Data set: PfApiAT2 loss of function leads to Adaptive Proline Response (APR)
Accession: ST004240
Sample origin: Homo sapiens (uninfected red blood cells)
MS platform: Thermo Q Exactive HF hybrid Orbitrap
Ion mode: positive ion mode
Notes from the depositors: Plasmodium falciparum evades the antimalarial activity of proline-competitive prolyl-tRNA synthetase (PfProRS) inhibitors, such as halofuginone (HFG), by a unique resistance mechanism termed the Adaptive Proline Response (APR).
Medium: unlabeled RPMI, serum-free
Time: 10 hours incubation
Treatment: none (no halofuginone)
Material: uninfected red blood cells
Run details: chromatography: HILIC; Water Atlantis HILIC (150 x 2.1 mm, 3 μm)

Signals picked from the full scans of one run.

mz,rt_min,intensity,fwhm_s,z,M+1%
412.031,8.08,3.5e5,3,1,13
396.057,8.08,2.2e5,2,-,-
124.087,8.08,8.8e5,1,-,-
156.042,8.08,2.2e5,14,-,-
76.039,8.09,1.8e6,2,-,-
208.972,8.09,1.1e6,5,-,-
134.117,8.09,8.1e5,8,-,-
186.213,8.09,4.6e5,5,-,-
177.025,8.09,4.2e5,5,-,-
106.086,8.10,1.2e6,3,1,5
192.998,8.10,7.4e5,5,-,-
155.042,8.10,5.2e5,6,-,-
184.037,8.10,2.3e5,3,-,-
124.087,8.11,1.2e6,2,-,-
118.086,8.11,8.1e5,7,-,-
87.055,8.11,3.3e5,7,-,-
146.165,8.12,6.5e5,17,-,-
83.060,8.12,5.1e5,12,-,-
130.086,8.13,8.2e5,4,1,9
118.086,8.13,7.7e5,6,-,-
186.230,8.14,4.7e5,19,-,-
270.110,8.14,4.7e5,4,1,16
186.214,8.15,4.6e5,10,-,-
118.123,8.15,2.5e5,9,-,-
254.136,8.15,2.0e5,4,-,-
186.213,8.15,4.4e5,7,-,-
144.982,8.16,1.6e6,7,1,6
459.026,8.16,1.9e5,5,-,-
316.072,8.17,8.7e5,3,-,-
115.087,8.17,8.2e5,3,1,9
197.032,8.17,2.3e5,3,-,-
443.052,8.17,2.5e5,4,-,-
157.097,8.17,5.8e5,4,1,11
159.113,8.17,2.8e5,4,-,-
407.012,8.17,2.6e5,4,-,-
230.113,8.18,1.2e6,3,-,-
131.053,8.18,1.1e6,4,-,-
391.039,8.18,1.0e6,4,1,11
268.069,8.18,9.2e5,3,1,9
152.032,8.18,7.8e5,4,-,-
559.090,8.18,7.1e5,3,1,22
252.095,8.18,3.9e5,3,1,13
84.044,8.18,8.6e5,2,-,-
214.100,8.18,3.0e5,32,-,-
70.065,8.19,9.5e5,2,-,-
151.048,8.19,8.9e5,3,1,6
359.091,8.19,5.7e5,3,1,13
711.166,8.19,2.2e5,2,-,-
148.073,8.19,2.1e5,4,-,-
167.021,8.19,2.0e5,3,-,-
200.128,8.19,1.3e6,4,-,-
375.065,8.19,1.1e6,3,1,11
543.116,8.19,1.1e6,3,1,15
527.142,8.19,6.8e5,3,-,-
290.134,8.19,2.5e5,4,-,-
575.064,8.19,2.3e5,3,-,-
84.044,8.20,1.0e6,2,-,-
101.071,8.20,6.5e5,4,-,-
160.034,8.21,7.7e5,1,-,-
160.108,8.22,2.4e5,3,-,-
512.110,8.22,2.3e5,2,-,-
144.982,8.22,1.8e6,10,-,-
344.059,8.22,2.9e5,2,-,-
182.090,8.22,2.4e5,3,-,-
198.064,8.22,2.3e5,3,-,-
123.081,8.23,4.8e5,18,-,-
186.228,8.23,4.2e5,3,-,-
285.334,8.23,3.3e5,38,-,-
101.071,8.23,3.2e5,2,-,-
216.096,8.23,2.3e5,3,-,-
151.144,8.23,1.2e6,3,-,-
83.060,8.23,4.9e5,3,-,-
249.184,8.24,2.8e5,30,-,-
328.085,8.24,2.3e5,3,-,-
154.026,8.25,2.2e5,4,-,-
176.008,8.26,1.8e6,3,1,12
138.052,8.26,9.9e5,3,-,-
191.982,8.26,6.7e5,4,-,-
158.922,8.26,2.6e5,7,-,-
313.053,8.26,2.5e5,3,-,-
297.079,8.26,6.5e5,3,-,-
117.068,8.26,5.1e5,3,-,-
434.124,8.26,3.2e5,2,-,-
100.076,8.27,2.9e5,6,-,-
164.930,8.27,2.7e5,11,-,-
205.143,8.27,2.5e5,3,-,-
214.079,8.28,3.3e5,33,-,-
247.103,8.28,2.1e5,2,-,-
225.121,8.28,1.1e6,3,1,12
241.095,8.29,9.4e5,3,-,-
165.113,8.29,8.9e5,18,-,-
186.149,8.29,3.6e5,4,-,-
191.102,8.29,3.2e5,4,-,-
204.136,8.29,3.0e5,2,-,-
185.128,8.29,2.9e5,3,-,-
121.966,8.29,2.7e5,14,-,-
187.218,8.29,2.6e5,13,-,-
118.086,8.29,8.7e5,11,-,-
278.080,8.30,4.9e5,4,-,-
194.154,8.32,1.9e5,7,-,-
189.113,8.32,5.2e5,6,-,-
269.148,8.32,3.1e5,4,-,-
148.087,8.32,2.8e5,8,-,-
148.097,8.32,2.3e5,10,-,-
132.077,8.33,1.4e6,1,-,-
125.084,8.33,5.9e5,8,-,-
224.068,8.33,2.0e5,3,-,-
123.081,8.33,5.7e5,3,-,-
83.060,8.33,4.2e5,2,-,-
207.143,8.34,2.6e5,8,-,-
167.013,8.34,2.3e5,13,-,-
186.213,8.35,4.7e5,8,-,-
124.082,8.35,3.7e5,4,-,-
214.079,8.36,3.6e5,22,-,-
117.102,8.36,3.0e5,4,-,-
231.099,8.37,4.1e5,3,-,-
186.106,8.37,3.0e5,3,-,-
195.123,8.37,2.1e5,4,-,-
214.100,8.38,3.1e5,10,-,-
217.088,8.38,2.6e5,38,-,-
252.077,8.38,3.9e5,3,-,-
214.081,8.38,3.0e5,4,-,-
240.102,8.38,4.1e5,4,1,20
268.051,8.39,4.2e5,4,-,-
243.183,8.41,8.5e5,2,-,-
293.207,8.41,5.4e5,3,-,-
245.180,8.41,2.8e5,2,-,-
207.207,8.42,3.7e5,3,-,-
132.070,8.42,1.5e6,3,-,-
152.022,8.43,1.5e6,6,-,-
106.114,8.44,6.3e5,5,-,-
176.040,8.45,1.1e6,4,-,-
192.014,8.45,8.6e5,4,-,-
432.171,8.45,5.2e5,3,-,-
126.128,8.45,4.0e5,26,-,-
454.153,8.45,2.9e5,3,-,-
134.077,8.45,2.5e5,4,-,-
84.960,8.45,1.9e5,3,-,-
172.030,8.45,1.2e6,5,-,-
155.062,8.45,9.4e5,4,-,-
307.109,8.45,8.0e5,4,-,-
264.149,8.45,6.5e5,3,-,-
678.333,8.45,3.1e5,3,-,-
321.238,8.46,3.7e5,3,-,-
207.988,8.46,2.1e5,2,-,-
301.102,8.46,7.2e5,3,-,-
438.179,8.46,6.9e5,4,-,-
116.107,8.46,5.5e5,5,-,-
547.266,8.46,4.3e5,4,-,-
323.083,8.46,3.2e5,4,-,-
159.065,8.46,2.9e5,4,-,-
219.136,8.46,2.6e5,3,-,-
163.965,8.46,2.1e5,17,-,-
416.197,8.47,1.6e6,4,1,14
240.120,8.47,6.6e5,3,-,-
186.213,8.47,4.1e5,4,-,-
115.050,8.47,2.8e5,5,-,-
256.094,8.48,2.5e5,6,-,-
160.125,8.49,5.5e5,2,-,-
291.166,8.49,2.7e5,3,-,-
121.966,8.50,3.2e5,13,-,-
214.059,8.50,2.6e5,3,-,-
198.085,8.50,9.5e5,3,-,-
191.125,8.50,3.4e5,2,-,-
186.230,8.50,4.4e5,3,-,-
215.089,8.50,2.6e5,6,-,-
161.130,8.51,4.5e5,4,-,-
144.982,8.52,1.8e6,7,-,-
182.115,8.52,3.4e5,3,-,-
123.081,8.52,7.3e5,9,-,-
186.213,8.52,4.7e5,5,-,-
187.218,8.52,3.0e5,16,-,-
118.086,8.54,9.9e5,6,-,-
164.930,8.54,2.0e5,6,-,-
118.065,8.55,8.4e5,31,-,-
182.079,8.57,1.1e6,4,1,8
190.144,8.57,4.0e5,6,-,-
142.991,8.57,2.4e5,14,-,-
220.148,8.58,2.0e5,4,-,-
146.980,8.58,9.5e5,7,1,7
216.063,8.58,4.9e5,4,-,-
167.013,8.58,2.9e5,14,-,-
118.086,8.61,1.2e6,1,-,-
215.089,8.61,2.6e5,15,-,-
186.213,8.62,5.2e5,6,-,-
146.980,8.62,9.3e5,5,-,-
140.996,8.62,5.7e5,16,-,-
292.132,8.62,4.7e5,4,1,14
143.959,8.63,9.0e5,16,-,-
163.123,8.63,7.9e5,5,-,-
148.097,8.63,5.2e5,5,1,13
226.012,8.63,3.2e5,12,-,-
186.233,8.63,2.4e5,10,-,-
141.983,8.63,2.0e5,16,-,-
184.986,8.63,1.7e6,16,-,-
186.981,8.63,7.7e5,14,-,-
146.165,8.63,7.4e5,18,-,-
139.988,8.63,5.5e5,14,-,-
161.969,8.63,4.9e5,17,-,-
217.107,8.63,3.7e5,27,-,-
